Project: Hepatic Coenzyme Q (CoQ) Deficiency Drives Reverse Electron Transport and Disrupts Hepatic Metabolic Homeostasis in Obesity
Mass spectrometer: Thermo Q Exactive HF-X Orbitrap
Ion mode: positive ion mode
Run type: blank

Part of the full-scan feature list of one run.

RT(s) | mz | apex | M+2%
311 | 104.108 | 1.4e5 | -
311 | 365.157 | 1.0e5 | -
311 | 304.970 | 9.9e4 | -
311 | 371.228 | 7.4e4 | -
311 | 124.087 | 6.6e4 | -
311 | 437.236 | 6.1e4 | -
311 | 142.006 | 4.6e4 | -
313 | 261.131 | 7.4e6 | 1
313 | 181.029 | 4.3e6 | -
313 | 305.157 | 3.2e6 | 1
313 | 180.979 | 2.1e6 | -
313 | 222.005 | 4.3e5 | -
313 | 199.001 | 3.7e5 | -
313 | 344.985 | 3.3e5 | -
313 | 233.079 | 2.4e5 | 8
313 | 112.979 | 1.2e5 | -
313 | 380.956 | 1.1e5 | -
313 | 298.953 | 7.4e4 | -
314 | 217.105 | 1.1e7 | 1
314 | 104.993 | 2.2e6 | -
314 | 277.105 | 2.8e5 | -
314 | 297.991 | 2.6e5 | -
314 | 296.957 | 1.2e5 | -
314 | 338.946 | 5.2e4 | -
314 | 456.942 | 4.5e4 | -
314 | 263.977 | 4.4e4 | -
315 | 140.002 | 9.9e6 | -
315 | 98.976 | 1.5e6 | -
315 | 185.022 | 1.0e5 | -
315 | 274.975 | 8.8e4 | -
315 | 462.959 | 7.1e4 | -
315 | 97.077 | 4.6e4 | -
316 | 256.965 | 2.0e5 | -
316 | 165.051 | 2.0e5 | -
316 | 214.954 | 6.8e4 | -
316 | 204.123 | 4.6e4 | -
318 | 338.968 | 3.4e5 | -
318 | 302.974 | 2.4e5 | -
318 | 189.053 | 9.4e4 | -
318 | 378.960 | 8.3e4 | -
318 | 141.998 | 7.2e4 | -
318 | 117.066 | 5.6e4 | -
319 | 173.079 | 3.0e6 | 1
319 | 420.971 | 1.5e5 | -
319 | 255.981 | 8.7e4 | -
319 | 184.972 | 5.5e4 | -
320 | 143.995 | 2.1e5 | -
320 | 288.916 | 4.5e4 | -
322 | 199.039 | 1.6e5 | -
323 | 262.982 | 1.6e6 | 1
323 | 141.005 | 4.4e5 | -
323 | 198.989 | 4.4e5 | -
323 | 158.997 | 2.7e5 | -
323 | 138.968 | 2.3e5 | -
323 | 157.975 | 2.3e5 | -
323 | 200.997 | 1.6e5 | -
323 | 199.999 | 1.1e5 | -
323 | 181.982 | 9.1e4 | -
323 | 316.002 | 4.5e4 | -
327 | 200.023 | 1.4e6 | 1
327 | 158.973 | 1.5e5 | -
327 | 362.929 | 8.2e4 | -
327 | 154.005 | 7.4e4 | -
327 | 213.970 | 5.3e4 | -
327 | 187.999 | 4.9e4 | -
327 | 162.006 | 4.4e4 | -
328 | 165.051 | 2.0e5 | -
328 | 286.943 | 1.3e5 | -
328 | 124.025 | 1.1e5 | -
328 | 426.988 | 8.7e4 | -
330 | 368.946 | 6.4e4 | -
334 | 177.007 | 2.0e5 | -
335 | 280.955 | 5.0e4 | -
338 | 106.087 | 1.1e5 | -
339 | 158.013 | 1.6e6 | -
339 | 241.050 | 5.7e4 | -
344 | 121.967 | 4.7e5 | -
344 | 90.092 | 1.2e5 | -
344 | 159.970 | 8.7e4 | -
346 | 320.918 | 7.0e4 | -
350 | 402.922 | 4.5e4 | -
351 | 139.988 | 6.2e4 | -
352 | 200.997 | 1.4e5 | -
355 | 218.034 | 2.7e5 | -
355 | 131.962 | 1.6e5 | -
355 | 162.969 | 6.9e4 | -
357 | 220.971 | 3.0e5 | -
357 | 158.973 | 1.3e5 | -
357 | 179.995 | 7.1e4 | -
357 | 181.974 | 6.0e4 | -
362 | 116.986 | 9.9e4 | -
362 | 278.908 | 4.5e4 | -
366 | 200.997 | 1.4e5 | -
367 | 140.997 | 6.4e4 | -
367 | 176.023 | 6.1e4 | -
370 | 159.016 | 7.2e4 | -
372 | 142.035 | 7.0e4 | -
372 | 175.986 | 6.3e4 | -
373 | 132.077 | 6.6e5 | -
377 | 244.932 | 1.9e5 | -
